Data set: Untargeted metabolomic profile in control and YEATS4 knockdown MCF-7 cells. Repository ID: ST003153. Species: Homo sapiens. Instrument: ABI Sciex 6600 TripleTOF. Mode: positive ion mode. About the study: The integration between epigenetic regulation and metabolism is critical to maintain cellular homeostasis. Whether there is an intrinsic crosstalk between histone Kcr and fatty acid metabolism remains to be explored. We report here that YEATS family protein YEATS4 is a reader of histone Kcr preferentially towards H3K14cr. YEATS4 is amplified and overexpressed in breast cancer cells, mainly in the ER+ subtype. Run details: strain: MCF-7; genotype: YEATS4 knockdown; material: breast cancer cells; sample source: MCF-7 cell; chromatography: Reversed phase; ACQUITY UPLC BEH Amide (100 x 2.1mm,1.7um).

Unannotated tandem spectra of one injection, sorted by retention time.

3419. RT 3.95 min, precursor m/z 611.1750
strong (>30%): 611.183
medium (5-30%): 408.136
weak (<5%): 56.962 137.848 177.893 188.085 205.096 221.085 222.100 229.895 241.129 243.053 258.187 271.025 281.067 282.057 285.333 291.206 303.137 325.741 335.708 355.078 356.088 361.663 373.988 391.126 401.998 402.105 403.832 427.098 446.091 520.125 528.631 529.135 573.179 609.298

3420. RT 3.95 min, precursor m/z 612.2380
strong (>30%): 447.151
medium (5-30%): 243.051 408.133 430.118
weak (<5%): 140.995 156.117 160.040 182.065 188.077 204.005 205.106 221.089 223.091 227.089 230.230 276.230 277.059 279.740 314.290 316.069 331.877 345.857 355.086 357.091 390.173 402.136 417.062 440.687 448.150 450.062 451.106 453.159 508.121 510.611 520.106 529.629

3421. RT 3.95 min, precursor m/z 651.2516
strong (>30%): 447.148
medium (5-30%): 205.104 243.051 430.127 612.181
weak (<5%): 178.822 188.070 200.778 206.051 227.087 232.151 238.127 278.704 283.712 316.069 345.107 357.089 402.119 402.325 408.139 420.234 433.500 445.470 445.767 447.347 466.133 467.141 469.973 485.107 486.117 487.130 488.092 527.210 530.102 568.646 591.126

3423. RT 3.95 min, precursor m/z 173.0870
strong (>30%): 57.036 85.034 117.058
medium (5-30%): 40.972 55.055 61.949 63.907 65.006 65.947 69.066 70.012 71.050 71.900 110.043 110.992 111.153 112.923 115.883 118.069 119.904 121.017 122.978 127.027 127.157 128.039 132.004 134.982 137.862 138.094 140.152 141.021 144.074 146.060 147.811 148.131 154.129

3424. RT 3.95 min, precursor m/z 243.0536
strong (>30%): 156.017
medium (5-30%): 56.965 65.967 67.983 79.992 82.002 82.983 83.974 84.869 85.029 98.980 99.984 100.974 102.985 112.986 130.990 142.040 144.978 155.074 158.032 168.017 170.032 172.017 174.035 183.035 184.019 185.046 185.232 187.975 195.990 197.038 208.918 215.048 225.060 227.778 229.033

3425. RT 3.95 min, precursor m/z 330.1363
strong (>30%): 98.977 182.999
medium (5-30%): 127.013 156.012 271.052
weak (<5%): 58.065 80.053 95.881 100.114 120.095 139.116 154.908 159.099 169.025 169.970 185.008 188.058 192.956 195.115 198.984 201.045 202.044 204.039 206.037 219.852 220.978 221.093 222.026 228.088 229.048 244.040 246.819 272.058 277.160 284.261 330.139

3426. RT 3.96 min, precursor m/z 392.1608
strong (>30%): 98.976 120.090 127.014 149.025 150.029 182.997 188.070 204.035 206.078 228.013 245.036 298.263 302.015 320.026 375.128
medium (5-30%): 77.041 95.976 100.120 130.073 132.088 166.097 182.012 184.008 198.962 209.975 211.046 211.990 216.057 226.964 239.217 244.047 246.066 248.130 284.001 286.018 299.047

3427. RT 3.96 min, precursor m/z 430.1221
strong (>30%): 204.037 205.046 338.050 339.061 370.136 400.115
medium (5-30%): 67.979 83.983 120.082 121.954 147.067 154.054 166.088 182.002 188.077 220.836 224.012 226.029 244.031 255.163 255.983 264.067 265.072 272.062 275.282 280.323 283.040 286.018 299.040 300.057 301.060 332.041 348.064 352.108 353.145 375.133

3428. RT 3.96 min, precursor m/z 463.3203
strong (>30%): 232.164
medium (5-30%): 85.030
weak (<5%): 60.082 173.087

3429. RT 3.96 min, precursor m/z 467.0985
strong (>30%): 232.164
medium (5-30%): 467.101
weak (<5%): 60.080 85.029 173.089 301.985 320.024 375.030 376.029

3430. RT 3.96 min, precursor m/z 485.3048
strong (>30%): 195.070 254.143
medium (5-30%): 467.089
weak (<5%): 111.129 120.087 131.921 188.077 195.771 239.230 254.306 272.828 274.849 287.896 320.011 339.841 346.137 363.041 363.290 364.759 365.063 365.226 367.033 368.791 370.090 370.344 372.935 374.393 375.318 376.043 376.359 395.848 403.061 407.069 409.147 425.065 474.499

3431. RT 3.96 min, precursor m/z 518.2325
strong (>30%): 353.150
medium (5-30%): 195.070 254.143 286.041 286.981 335.134 371.156 436.103 444.860
weak (<5%): 63.916 120.054 137.095 149.179 159.067 161.048 169.108 186.105 188.066 204.155 204.855 220.077 226.154 233.966 255.772 262.063 281.836 296.121 309.154 309.873 315.153 329.034 333.721 341.101 344.090 354.941 381.302

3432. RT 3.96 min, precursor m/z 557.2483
strong (>30%): 392.158
medium (5-30%): 120.087 353.158 375.144 391.106
weak (<5%): 41.052 52.059 69.099 87.119 96.888 98.987 130.069 149.063 166.095 188.074 208.849 228.011 244.038 261.081 274.111 304.202 304.347 308.921 335.137 344.181 365.151 367.093 369.069 371.173 374.149 385.247 393.146 396.209 409.341 410.174 497.113

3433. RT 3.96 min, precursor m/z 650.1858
strong (>30%): 650.185
medium (5-30%): 392.166 419.229 590.149
weak (<5%): 66.890 112.935 188.072 198.126 212.089 254.071 277.909 298.166 311.027 316.806 344.768 375.139 446.088 451.091 453.219 457.444 459.231 459.689 459.906 461.037 461.176 466.136 470.671 485.104 497.094 504.775 567.651 570.215 604.479 611.833 641.624 648.169

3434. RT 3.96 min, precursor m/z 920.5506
strong (>30%): 689.393 920.542
medium (5-30%): 43.901 71.085 150.128 158.002 170.123 246.185 249.080 312.362 358.721 373.412 386.962 414.097 419.218 432.851 444.143 458.238 467.861 485.088 527.087 534.518 590.139 600.608 628.576 629.810 648.176 650.178 650.655 654.129 668.168 680.202 702.413 725.166 781.307 792.677

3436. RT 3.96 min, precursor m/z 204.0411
strong (>30%): 67.983 102.972
medium (5-30%): 55.985 56.967 58.983 65.972 71.959 72.965 79.987 82.000 83.980 85.032 86.062 96.055 98.062 103.960 108.851 112.979 130.070 132.089 136.075 138.059 138.922 139.866 140.028 144.081 144.968 158.032 159.018 160.049 164.817 176.051 186.038 190.025 194.780 198.928

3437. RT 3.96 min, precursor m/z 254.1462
strong (>30%): 67.983 89.035 120.087 159.019 186.027 190.021
medium (5-30%): 43.029 55.000 56.968 59.051 60.048 70.071 78.892 87.037 98.987 100.114 102.988 121.104 147.018 152.055 152.159 153.087 153.920 154.045 155.097 156.024 158.004 160.020 160.993 165.147 176.038 188.164 195.015 204.055 225.778 239.963

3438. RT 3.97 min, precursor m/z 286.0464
strong (>30%): 67.983 147.018 176.044 204.041
medium (5-30%): 56.966 72.960 82.000 132.999 158.032 160.049 165.030 172.008 174.028 186.027 190.027 222.056
weak (<5%): 65.967 83.977 106.003 120.088 135.003 137.132 142.020 144.999 147.989 149.032 150.011 151.013 154.938 156.014 156.974 160.996 178.063 198.974 205.010 208.043

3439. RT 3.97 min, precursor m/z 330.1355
strong (>30%): 98.977 183.005
medium (5-30%): 188.062 204.039 226.964
weak (<5%): 58.911 67.980 100.116 117.840 120.082 127.011 131.053 140.992 145.007 147.023 158.998 163.014 176.042 182.029 184.980 186.030 190.023 198.988 201.009 206.074 211.040 214.964 216.961 227.066 228.079 229.057 234.853 242.057 243.042 247.059 270.075

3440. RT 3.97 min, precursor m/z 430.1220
strong (>30%): 430.127
medium (5-30%): 98.980 183.009 188.076 204.043 205.042 226.968 243.941 265.072 339.062 369.131 370.131 371.053
weak (<5%): 52.893 113.994 118.044 138.969 156.002 172.986 185.094 198.964 202.990 205.783 222.051 229.044 242.049 243.055 256.971 272.062 283.043 293.298 294.074 299.042 300.044 304.040 326.073

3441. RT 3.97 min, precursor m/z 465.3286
strong (>30%): 85.030 232.166 233.169 234.166 430.127
medium (5-30%): 60.081 62.068 86.036 90.112 115.144 144.106 173.089 174.876 175.094 178.230 185.165 189.081 204.019 223.049 229.261 247.057 265.017 289.814 320.024 323.215 341.047 345.011 346.309 347.068 352.211 353.227 353.856 368.721 406.247 435.012 447.083

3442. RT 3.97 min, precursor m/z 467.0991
strong (>30%): 233.165 234.166 243.060 244.060 299.001 320.026 376.043 449.088
medium (5-30%): 46.979 132.940 148.144 175.092 185.169 188.066 229.033 232.175 277.998 296.019 302.015 303.763 303.991 307.003 325.044 338.035 343.025 348.014 357.325 361.997 365.984 371.094 371.408 373.366 375.049 377.039 390.890 391.282

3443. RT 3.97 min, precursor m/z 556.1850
strong (>30%): 325.067 347.718 391.106 467.101 556.184
medium (5-30%): 81.909 164.802 210.063 255.107 259.035 259.308 260.722 292.291 312.866 313.065 319.102 326.096 329.006 363.767 376.008 408.142 416.228 428.366 432.231 434.323 435.091 436.126 441.821 444.377 452.068 466.133 473.661 486.879 498.141 504.504 506.172

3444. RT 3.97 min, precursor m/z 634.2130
strong (>30%): 210.055 469.136 574.155 634.209
medium (5-30%): 170.905 181.782 188.079 249.078 255.035 269.124 316.794 317.956 318.379 321.055 351.180 356.080 366.885 373.078 430.127 456.099 457.922 461.152 465.011 467.679 473.012 496.045 515.813 518.124 529.057 529.335 529.610 532.648 534.284 538.229 551.676 556.178

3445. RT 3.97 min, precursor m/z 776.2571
strong (>30%): 611.180
medium (5-30%): 210.053 239.791 331.732 570.104 611.666 716.100 716.221
weak (<5%): 144.051 152.863 154.185 165.158 170.061 183.945 206.146 208.818 276.066 351.873 357.059 358.726 359.081 361.145 382.791 387.126 389.108 390.331 422.276 424.697 534.216 535.425 537.169 537.290 572.173 586.601 637.970 643.833

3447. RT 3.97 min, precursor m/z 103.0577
strong (>30%): 77.042
medium (5-30%): 51.026 53.040 58.981 103.058
weak (<5%): 42.038 43.055 43.956 44.958 48.981 50.018 54.008 55.022 55.988 56.894 57.977 60.962 62.016 63.933 65.043 68.025 69.083 71.991 73.984 75.028 75.947 77.977 78.936 81.038 82.012 83.115 85.885 86.062 95.054 97.128 99.852

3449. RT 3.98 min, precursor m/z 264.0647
strong (>30%): 67.982 98.979 147.016 186.029 190.023 204.041
medium (5-30%): 56.966 72.963 81.999 83.978 115.057 118.069 144.997 146.065 158.032 160.049 160.998 174.026 176.042
weak (<5%): 54.987 55.982 65.966 71.955 85.031 91.057 102.972 117.068 120.078 143.081 144.086 150.003 163.021 165.030 172.009 178.061 205.010

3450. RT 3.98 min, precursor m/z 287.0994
strong (>30%): 67.985 83.002 154.938 176.045 186.030 198.968 204.047 205.042 214.962 226.080
medium (5-30%): 56.969 98.977 111.012 112.923 117.099 120.088 123.048 126.894 130.075 132.086 135.955 144.971 146.840 147.016 148.996 149.996 154.201 159.096 160.047 161.051 163.957 174.026 182.086 190.027 196.941 244.088

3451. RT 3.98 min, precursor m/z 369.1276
strong (>30%): 204.041
medium (5-30%): 67.982 120.085 147.014 160.047 176.045 186.029 214.962 222.049 369.128
weak (<5%): 56.967 65.965 72.961 81.995 103.056 133.000 145.004 150.006 154.941 158.032 160.998 165.035 166.095 172.013 174.032 190.021 198.966 226.966 236.951 286.988 308.971 351.120

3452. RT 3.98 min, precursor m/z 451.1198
strong (>30%): 204.045 247.062 304.040 359.054 360.067 391.104 451.124
medium (5-30%): 166.093 174.026 176.049 183.079 186.040 188.076 190.027 193.227 196.939 203.025 205.104 207.108 211.062 214.968 219.804 222.058 226.977 228.957 243.058 262.033 273.023 286.044 301.092 306.046 308.959 312.047 321.025 332.034 407.041

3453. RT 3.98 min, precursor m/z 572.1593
strong (>30%): 572.160
medium (5-30%): 481.104
weak (<5%): 142.040 145.002 154.094 163.977 166.093 179.111 188.083 233.753 241.153 275.098 275.935 291.875 308.107 310.695 312.881 315.824 394.376 403.149 407.083 412.021 445.035 446.298 449.967 450.071 451.130 452.062 458.001 463.972 469.312 469.833 473.404 499.535 507.900 512.118

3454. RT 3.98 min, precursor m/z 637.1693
strong (>30%): 593.141 637.178
medium (5-30%): 130.860 144.054 181.898 193.046 203.193 205.104 266.264 266.929 300.137 301.158 302.137 348.329 360.950 428.066 433.070 450.071 472.029 473.028 482.909 498.857 499.306 499.560 504.706 508.391 510.602 514.898 518.924 527.936 554.439 560.661 561.640 572.163 611.889 619.165

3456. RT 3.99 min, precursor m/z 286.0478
strong (>30%): 67.982 147.018 176.047 186.032 204.041
medium (5-30%): 56.966 132.999 160.049 160.996 174.030 190.025
weak (<5%): 65.967 72.962 81.999 83.980 84.960 87.003 91.059 98.978 102.973 118.066 128.990 144.017 145.000 148.992 150.004 154.940 158.034 159.019 165.031 172.017 172.949 178.061 198.966 222.051 286.044

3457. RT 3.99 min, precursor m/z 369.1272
strong (>30%): 204.039
medium (5-30%): 67.983 147.014 160.047 176.045 186.030 214.961 222.051 236.944 286.988 369.126
weak (<5%): 55.981 56.967 120.084 145.002 150.004 160.996 165.028 166.093 170.019 172.011 174.032 175.036 178.061 190.019 198.968 226.964 255.990 304.994 308.966 351.112

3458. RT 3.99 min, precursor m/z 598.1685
strong (>30%): 204.043 389.047 554.134
medium (5-30%): 166.098 240.045 244.088 247.970 254.228 257.943 259.080 263.996 264.729 270.897 273.211 274.283 277.771 281.041 317.026 353.031 369.131 394.167 397.970 433.088 472.102 473.960 477.206 482.093 482.973 487.071 493.113 493.484 508.131 526.132 530.244 538.117 580.148

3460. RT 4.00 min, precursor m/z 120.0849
strong (>30%): 77.041 91.057 103.058
medium (5-30%): 51.025 53.040 93.073 118.069 120.085
weak (<5%): 42.035 65.040 80.050 102.049 105.049

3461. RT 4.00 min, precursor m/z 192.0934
strong (>30%): 56.051 74.061
medium (5-30%): 45.034 57.034 84.047 102.060 103.055
weak (<5%): 55.018 65.039 67.981 77.039 91.057 100.078 105.046 119.056 120.068 146.061

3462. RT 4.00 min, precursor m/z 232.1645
strong (>30%): 85.031
weak (<5%): 60.082 144.108

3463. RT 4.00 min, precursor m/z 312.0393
strong (>30%): 85.031
weak (<5%): 60.082 125.987 144.108 168.004 173.086 186.015 198.982 212.031

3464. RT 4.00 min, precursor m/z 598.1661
strong (>30%): 538.140 554.128 598.168
medium (5-30%): 166.091 198.982 202.934 206.110 210.069 212.941 215.978 227.954 234.237 240.935 245.943 252.874 254.196 263.010 293.106 300.909 311.077 317.029 325.115 332.041 337.193 337.942 343.066 345.065 353.092 355.073 359.059 362.165 366.299 389.058 433.079 537.997 580.148
